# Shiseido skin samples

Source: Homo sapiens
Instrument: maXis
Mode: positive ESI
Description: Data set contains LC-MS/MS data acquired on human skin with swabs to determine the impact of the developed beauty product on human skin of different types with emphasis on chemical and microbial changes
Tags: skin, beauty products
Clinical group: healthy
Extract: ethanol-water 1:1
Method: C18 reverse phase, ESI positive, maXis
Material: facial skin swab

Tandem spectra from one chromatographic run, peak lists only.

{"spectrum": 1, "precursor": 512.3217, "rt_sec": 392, "mass": [103.076,103.105,133.089,147.104,151.078,177.115,183.179,184.079,210.111,227.200,228.203,233.143,239.149,249.116,294.203,301.277,303.179,324.348,327.200,328.210,351.699,376.275,386.332,399.815,401.298,444.280,451.237,485.965,497.355,498.485,500.284,501.327,504.049,504.314,507.506,512.322], "h": [64.99,26.54,35.45,42.68,22.29,16.56,20.80,21.66,23.99,100.00,27.17,20.59,19.10,20.17,28.03,22.72,16.14,19.96,77.93,17.41,15.92,21.86,25.68,18.26,21.02,17.83,20.39,16.98,21.23,32.28,17.83,17.83,15.28,17.83,46.92,53.08]}

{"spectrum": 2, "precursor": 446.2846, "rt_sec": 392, "mass": [89.064,99.117,130.049,135.115,137.057,166.086,175.076,177.089,177.116,285.093,287.193,288.236,302.296,311.131,323.699,326.956,333.189,334.828,339.670,359.913,363.225,363.286,385.170,408.285,424.053,428.967,443.284,443.323,443.692,443.771,444.276,444.340,446.289], "h": [11.63,8.94,6.54,7.02,6.73,10.10,10.10,8.17,17.41,6.35,7.12,7.60,8.94,7.31,9.23,7.98,10.19,8.84,8.84,8.65,7.31,7.60,10.00,10.77,7.31,7.31,7.60,9.42,10.00,13.37,11.35,14.23,100.00]}

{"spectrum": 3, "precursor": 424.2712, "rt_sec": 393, "mass": [121.102,157.103,177.113,187.151,197.052,226.037,232.953,239.149,263.072,273.155,283.179,289.993,324.330,329.187,333.173,338.887,339.988,367.671,393.206,401.258,406.173,407.328,421.777,422.256,422.299,422.763,424.274], "h": [12.24,9.85,16.13,9.41,14.18,4.33,3.73,45.36,8.36,9.55,8.95,9.85,7.76,14.48,8.95,7.17,10.89,15.08,8.21,4.03,12.99,7.91,8.06,23.73,19.70,10.60,100.00]}

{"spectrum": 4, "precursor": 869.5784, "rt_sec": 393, "mass": [109.103,196.948,224.066,259.123,271.152,289.183,295.291,297.105,315.185,357.240,398.175,421.013,472.212,508.739,520.958,523.280,594.935,615.320,650.372,663.109,704.759,716.924,720.500,721.552,742.777,757.509,766.895,778.710,780.133,821.456,831.022,865.628,866.531,867.342,867.409,869.585], "h": [4.95,3.80,2.79,3.61,3.61,3.32,3.32,5.34,2.74,3.08,3.46,4.33,2.79,5.39,2.98,2.74,3.51,3.94,2.74,3.08,3.41,4.33,3.08,3.66,4.86,3.56,4.04,3.46,3.08,3.12,2.89,3.51,4.38,3.27,3.12,100.00]}

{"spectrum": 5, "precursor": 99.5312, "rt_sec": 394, "mass": [79.521,81.520,90.522,97.028], "h": [19.32,29.64,5.07,100.00]}

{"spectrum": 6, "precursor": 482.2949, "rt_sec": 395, "mass": [81.069,89.062,103.076,105.067,117.092,177.046,183.182,183.200,203.095,227.199,228.205,239.064,241.199,277.100,283.258,284.172,301.209,311.310,330.171,333.189,344.881,360.822,366.222,400.327,463.910,465.370,473.172,479.787,480.284,480.308,482.293], "h": [5.09,7.32,6.68,4.88,5.14,5.09,4.08,4.88,7.05,68.36,20.41,4.51,4.88,4.61,6.89,5.83,6.20,4.72,4.67,7.85,4.19,4.56,4.08,4.67,5.99,6.68,6.10,11.29,5.09,4.40,100.00]}

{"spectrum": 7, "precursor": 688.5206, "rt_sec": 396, "mass": [85.062,117.094,161.117,177.113,214.217,250.112,263.148,267.153,267.256,269.189,301.278,315.278,341.180,379.333,402.032,435.264,449.313,457.267,465.304,471.793,471.968,483.316,500.306,519.784,571.392,622.397,643.369,651.353,652.417,655.380,671.479,672.503,686.381,686.458,686.899,688.521], "h": [4.33,6.23,5.60,7.97,3.69,3.98,4.27,6.00,4.96,5.42,3.92,5.19,5.83,4.39,4.90,5.31,4.50,3.92,4.04,3.81,5.31,3.98,4.50,3.69,3.52,4.10,4.10,4.39,4.90,4.56,12.18,7.73,3.58,3.69,4.15,100.00]}

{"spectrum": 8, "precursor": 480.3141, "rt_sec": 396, "mass": [87.049,103.072,117.091,133.085,147.102,177.089,177.114,217.122,227.202,228.200,233.103,242.979,267.180,271.963,283.262,291.111,293.185,334.199,349.194,360.039,385.218,442.983,447.302,461.235,465.379,465.437,473.202], "h": [7.52,4.84,6.05,10.00,6.12,4.84,5.55,4.21,100.00,10.90,4.59,5.04,6.44,5.48,7.14,4.84,4.21,8.41,7.52,4.40,6.69,4.53,4.84,5.35,8.67,5.86,4.53]}

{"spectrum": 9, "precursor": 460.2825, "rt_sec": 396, "mass": [85.064,95.087,103.074,104.079,133.083,147.097,168.077,183.176,184.180,191.123,218.177,227.201,228.192,271.226,316.247,336.221,336.936,348.868,363.239,368.876,377.216,390.343,395.910,415.216,429.759,442.229,457.264,457.783,458.272,458.319,460.285], "h": [3.95,6.84,5.70,3.46,3.86,3.68,5.30,11.83,8.42,3.29,3.81,100.00,7.19,3.64,3.55,6.71,4.47,4.47,4.60,3.68,7.50,3.77,3.33,3.38,4.95,9.03,11.71,7.54,7.10,10.87,82.57]}

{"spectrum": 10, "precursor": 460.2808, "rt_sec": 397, "mass": [103.075,107.047,147.118,180.130,227.199,245.228,248.113,274.898,283.264,288.151,306.178,333.986,350.839,360.255,387.279,393.321,398.839,404.215,407.345,416.302,421.226,425.362,426.749,442.238,456.974,457.321,457.782,458.269,458.325,460.284], "h": [11.86,7.17,14.78,16.10,91.65,11.71,14.20,11.57,11.42,14.05,15.81,13.02,13.02,9.95,14.49,12.15,8.64,10.10,9.08,17.27,9.95,8.49,7.17,15.95,9.37,19.32,26.34,10.83,35.86,100.00]}

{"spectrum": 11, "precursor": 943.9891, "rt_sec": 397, "mass": [97.101,213.109,226.112,249.162,275.194,293.171,299.124,351.411,365.234,387.148,410.768,419.015,435.217,449.100,469.734,501.256,537.318,541.341,545.135,551.265,617.333,640.492,653.404,655.569,671.410,697.445,707.453,747.438,793.823,823.652,830.772,831.327,875.498,925.685,941.638,943.996], "h": [7.68,8.01,5.45,6.60,5.53,6.36,4.96,6.69,6.52,4.87,5.20,4.79,5.12,8.09,10.16,8.84,6.19,5.53,5.45,9.99,5.78,4.87,6.27,7.10,6.03,5.45,5.45,6.52,6.69,9.74,5.70,6.52,7.51,5.86,8.42,100.00]}

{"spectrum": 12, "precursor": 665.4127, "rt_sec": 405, "mass": [117.089,135.001,135.112,189.112,233.114,255.230,259.080,285.068,323.134,326.940,335.131,337.224,350.202,352.254,384.272,441.318,455.256,461.259,473.352,475.317,515.360,525.277,528.942,546.231,567.343,592.722,627.891,633.910,641.838,647.368,653.959,655.135,661.909,663.454,663.491,665.408], "h": [16.47,14.36,19.79,12.43,12.61,13.31,14.71,15.94,13.83,10.33,10.86,15.94,19.09,13.66,14.36,17.69,16.28,16.47,19.97,11.91,10.86,15.06,17.33,16.47,13.83,15.76,15.23,13.83,12.61,11.56,15.59,13.31,14.88,30.83,40.80,100.00]}
